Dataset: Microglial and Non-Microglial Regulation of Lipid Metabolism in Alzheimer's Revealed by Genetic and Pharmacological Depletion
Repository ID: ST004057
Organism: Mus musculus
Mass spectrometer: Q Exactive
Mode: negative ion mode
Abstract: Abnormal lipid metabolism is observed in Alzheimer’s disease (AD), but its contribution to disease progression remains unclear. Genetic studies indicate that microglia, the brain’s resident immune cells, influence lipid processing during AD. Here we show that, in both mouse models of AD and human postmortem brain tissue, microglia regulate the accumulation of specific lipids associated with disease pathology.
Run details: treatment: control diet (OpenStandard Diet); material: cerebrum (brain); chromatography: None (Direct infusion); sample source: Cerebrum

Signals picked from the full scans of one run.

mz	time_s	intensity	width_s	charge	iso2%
575.956	34	5.7e3	6	-	-
660.406	34	5.5e3	6	-	-
703.473	34	4.9e3	8	-	-
814.558	34	4.9e3	6	-	-
620.959	34	4.1e3	5	-	-
567.407	34	4.1e3	6	-	-
736.485	35	5.6e3	5	-	-
797.529	35	4.7e3	6	-	-
787.397	35	5.1e3	11	-	-
605.417	35	4.7e3	16	-	-
606.981	35	4.6e3	6	-	-
958.789	35	4.5e3	6	-	-
567.533	35	4.4e3	8	-	-
587.479	35	4.2e3	6	-	-
778.573	35	4.1e3	5	-	-
766.412	36	5.8e3	14	-	-
702.615	36	5.3e3	23	-	-
556.347	36	5.3e3	9	-	-
842.949	36	5.1e3	9	-	-
694.428	36	4.8e3	7	-	-
962.971	36	4.5e3	3	-	-
603.438	36	4.4e3	5	-	-
693.416	36	4.1e3	5	-	-
766.311	36	3.9e3	10	-	-
854.494	36	3.8e3	4	-	-
748.523	37	1.0e4	26	-	-
812.537	37	9.0e3	48	-	-
842.527	37	6.9e3	29	-	-
841.532	37	6.1e3	28	-	-
736.438	37	5.9e3	20	-	-
861.639	37	5.5e3	6	-	-
652.344	37	5.5e3	11	-	-
827.516	37	5.4e3	4	-	-
774.935	37	5.4e3	3	-	-
624.299	37	5.3e3	22	-	-
558.435	37	5.3e3	7	-	-
825.452	37	5.3e3	19	-	-
588.446	37	5.2e3	33	-	-
757.383	37	5.1e3	4	-	-
574.332	37	5.1e3	15	-	-
958.938	37	5.1e3	4	-	-
892.947	37	5.0e3	5	-	-
684.395	37	5.0e3	16	-	-
892.531	37	4.9e3	6	-	-
790.956	37	4.5e3	3	-	-
670.459	37	4.4e3	10	-	-
766.569	37	4.0e3	3	-	-
631.468	37	5.6e3	17	-	-
607.359	37	5.3e3	8	-	-
560.415	37	4.0e3	9	-	-
761.993	38	5.8e3	6	-	-
598.358	38	5.6e3	17	-	-
747.478	38	5.1e3	3	-	-
692.376	38	4.8e3	7	-	-
640.966	38	5.8e3	38	-	-
689.412	38	5.4e3	22	-	-
674.949	38	5.2e3	6	-	-
776.557	39	6.1e3	10	-	-
570.963	39	5.9e3	6	-	-
719.199	39	5.9e3	51	-	-
744.552	39	5.7e3	18	-	-
602.970	39	5.6e3	25	-	-
562.430	39	5.0e3	3	-	-
809.516	39	4.8e3	6	-	-
638.951	39	4.4e3	4	-	-
725.257	39	4.3e3	6	-	-
861.942	39	4.2e3	4	-	-
809.430	40	6.2e3	10	-	-
563.333	40	5.3e3	17	-	-
750.499	40	4.8e3	3	-	-
564.352	40	4.8e3	2	-	-
773.568	40	4.1e3	10	-	-
859.427	41	8.6e3	12	-	-
761.492	41	6.9e3	29	-	-
748.483	41	4.9e3	9	2	-
817.932	41	4.8e3	6	-	-
563.424	41	4.4e3	6	-	-
565.437	41	4.4e3	6	-	-
558.964	41	4.0e3	6	-	-
699.494	42	6.4e3	17	-	-
680.339	42	6.3e3	37	-	-
796.445	42	5.9e3	5	-	-
730.646	42	5.8e3	14	-	-
821.515	42	4.9e3	12	-	-
609.320	42	4.4e3	5	-	-
921.926	42	4.4e3	3	-	-
673.516	42	6.2e3	64	-	-
927.934	42	6.0e3	26	-	-
673.552	42	5.4e3	7	-	-
708.954	42	4.6e3	4	-	-
724.448	43	5.3e3	8	-	-
870.925	43	5.1e3	17	-	-
958.789	43	5.0e3	3	-	-
608.961	43	4.9e3	16	-	-
892.531	43	4.7e3	7	-	-
858.944	43	4.6e3	4	-	-
595.232	43	4.2e3	3	-	-
943.802	43	4.0e3	5	-	-
586.495	43	3.9e3	7	-	-
608.317	43	5.8e3	8	-	-
556.984	43	3.4e3	7	-	-
817.533	44	4.9e3	25	-	-
749.530	44	7.0e3	48	-	-
823.579	44	7.0e3	20	-	-
710.444	44	6.7e3	25	-	-
749.493	44	6.1e3	6	1	-
962.970	44	6.1e3	53	-	-
909.424	44	5.2e3	6	-	-
827.516	44	5.1e3	5	-	-
976.421	44	4.9e3	5	-	-
675.396	44	4.8e3	4	-	-
682.475	44	4.6e3	4	-	-
787.398	44	4.6e3	6	-	-
585.451	44	4.5e3	9	-	-
602.363	44	4.3e3	6	-	-
774.934	44	3.9e3	7	-	-
737.492	45	5.9e3	15	2	-
766.568	45	4.7e3	6	-	-
993.924	45	4.4e3	3	-	-
861.943	45	4.2e3	3	-	-
606.887	45	3.8e3	4	-	-
853.844	45	5.2e3	7	-	-
676.964	46	5.6e3	44	-	-
940.925	46	4.2e3	7	-	-
922.917	46	3.8e3	4	-	-
790.956	46	3.6e3	5	-	-
767.935	46	6.2e3	28	-	-
674.949	46	4.2e3	7	-	-
650.401	46	4.0e3	5	-	-
751.544	47	6.7e3	42	-	-
552.271	47	5.5e3	26	-	-
741.428	47	5.4e3	9	-	-
910.550	47	5.4e3	11	-	-
604.965	47	4.9e3	32	-	-
805.540	47	4.9e3	2	-	-
797.530	47	4.1e3	6	-	-
658.957	47	4.1e3	3	-	-
776.557	48	7.0e3	17	-	-
575.955	48	6.0e3	4	-	-
924.928	48	5.5e3	7	-	-
848.635	48	5.4e3	11	-	-
649.277	48	4.9e3	8	-	-
977.784	48	4.7e3	9	-	-
604.252	48	5.4e3	5	-	-
581.359	48	4.6e3	3	-	-
594.238	48	3.8e3	3	-	-
607.359	49	5.1e3	7	-	-
736.985	49	5.0e3	6	-	-
761.993	49	4.1e3	6	-	-
760.485	49	4.5e3	2	-	-
558.435	49	3.9e3	6	-	-
571.109	50	5.4e3	19	-	-
652.344	50	5.1e3	11	-	-
588.227	50	3.9e3	4	-	-
704.959	50	3.7e3	4	-	-
719.467	50	5.4e3	7	-	-
708.566	50	4.7e3	5	-	-
661.956	50	3.5e3	5	-	-
804.385	50	3.4e3	6	-	-
806.931	51	5.6e3	16	-	-
670.942	51	5.2e3	11	-	-
684.394	51	3.9e3	3	-	-
957.786	51	6.5e3	43	-	-
788.521	51	5.4e3	3	-	-
907.635	51	4.9e3	3	-	-
908.942	51	4.5e3	5	-	-
748.484	51	4.2e3	4	-	-
658.957	51	4.1e3	5	-	-
668.304	52	4.3e3	5	-	-
861.639	52	4.7e3	11	-	-
904.926	52	4.5e3	8	-	-
724.447	53	5.9e3	4	-	-
580.279	53	5.4e3	17	-	-
689.412	53	5.2e3	14	-	-
698.410	53	4.4e3	7	-	-
673.552	53	4.3e3	7	-	-
620.959	53	4.0e3	2	-	-
766.568	53	4.0e3	6	-	-
724.965	53	3.9e3	7	-	-
595.964	53	3.5e3	4	-	-
774.937	53	6.3e3	6	-	-
805.519	53	5.5e3	20	-	-
853.843	54	4.9e3	8	-	-
675.459	54	4.4e3	5	-	-
567.407	54	4.3e3	5	-	-
573.290	54	5.5e3	21	-	-
736.485	54	5.3e3	7	-	-
744.552	54	5.3e3	42	-	-
562.430	54	4.9e3	7	-	-
608.317	54	4.7e3	6	-	-
748.985	54	4.6e3	13	2	-
683.470	55	5.7e3	25	-	-
581.359	55	4.5e3	12	-	-
814.559	55	4.3e3	15	-	-
762.346	55	5.3e3	11	-	-
769.501	55	4.8e3	13	-	-
749.993	56	5.6e3	16	-	-
907.635	56	5.3e3	3	-	-
607.359	56	4.9e3	4	-	-
786.929	56	3.8e3	5	-	-
